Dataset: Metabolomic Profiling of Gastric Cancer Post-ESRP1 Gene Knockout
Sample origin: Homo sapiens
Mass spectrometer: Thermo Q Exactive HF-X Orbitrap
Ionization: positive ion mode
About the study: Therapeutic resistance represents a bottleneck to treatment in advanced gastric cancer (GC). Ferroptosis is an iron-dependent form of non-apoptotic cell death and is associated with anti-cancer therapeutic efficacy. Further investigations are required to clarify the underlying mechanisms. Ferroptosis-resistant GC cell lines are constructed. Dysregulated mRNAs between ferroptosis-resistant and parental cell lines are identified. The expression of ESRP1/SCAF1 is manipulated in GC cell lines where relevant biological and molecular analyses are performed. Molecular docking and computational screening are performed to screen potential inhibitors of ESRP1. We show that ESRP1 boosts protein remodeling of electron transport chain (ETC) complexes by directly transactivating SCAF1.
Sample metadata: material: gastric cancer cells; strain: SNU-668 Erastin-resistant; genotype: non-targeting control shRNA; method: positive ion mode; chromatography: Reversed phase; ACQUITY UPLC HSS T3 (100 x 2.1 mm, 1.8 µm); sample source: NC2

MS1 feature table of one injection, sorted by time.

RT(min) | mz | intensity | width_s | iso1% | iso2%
4.56 | 542.289 | 1.4e6 | 15 | - | -
4.56 | 677.637 | 1.2e6 | 9 | - | -
4.56 | 646.482 | 8.6e5 | 15 | - | -
4.57 | 280.263 | 2.2e6 | 54 | - | -
4.57 | 118.035 | 1.8e6 | 154 | - | -
4.58 | 100.025 | 1.4e7 | 2 | - | -
4.58 | 132.102 | 7.2e6 | 5 | - | -
4.58 | 104.061 | 2.4e6 | 14 | - | -
4.58 | 82.014 | 1.4e7 | 4 | - | -
4.58 | 82.551 | 9.0e5 | 24 | - | -
4.59 | 91.058 | 2.2e6 | 57 | - | -
4.59 | 790.408 | 1.3e6 | 6 | - | -
4.59 | 709.934 | 8.6e5 | 6 | - | -
4.59 | 327.007 | 8.4e5 | 59 | - | -
4.60 | 102.092 | 1.3e7 | 9 | - | -
4.60 | 828.088 | 1.4e6 | 24 | - | -
4.60 | 467.300 | 1.0e6 | 4 | - | -
4.60 | 711.906 | 1.0e6 | 4 | - | -
4.61 | 565.798 | 1.0e6 | 4 | - | -
4.61 | 103.112 | 8.5e6 | 9 | - | -
4.61 | 74.033 | 4.4e6 | 11 | - | -
4.61 | 300.803 | 1.5e6 | 2 | - | -
4.62 | 439.716 | 1.4e6 | 3 | 62 | -
4.64 | 100.025 | 1.5e7 | 4 | - | -
4.64 | 102.092 | 1.2e7 | 7 | - | -
4.64 | 566.049 | 1.2e6 | 4 | - | -
4.64 | 677.350 | 1.2e6 | 3 | - | -
4.64 | 450.701 | 8.4e5 | 2 | - | -
4.65 | 88.112 | 8.1e6 | 19 | - | -
4.65 | 88.076 | 6.8e6 | 29 | 7 | -
4.65 | 790.075 | 1.2e6 | 5 | - | -
4.65 | 489.313 | 1.0e6 | 3 | - | -
4.65 | 309.126 | 9.5e6 | 4 | 19 | -
4.65 | 594.307 | 9.0e5 | 3 | - | -
4.66 | 146.030 | 2.4e6 | 82 | - | -
4.67 | 104.062 | 1.3e6 | 4 | - | -
4.68 | 283.282 | 2.0e6 | 44 | - | -
4.68 | 565.923 | 8.2e5 | 10 | - | -
4.68 | 141.006 | 6.9e6 | 57 | - | -
4.68 | 353.116 | 3.8e6 | 4 | 19 | -
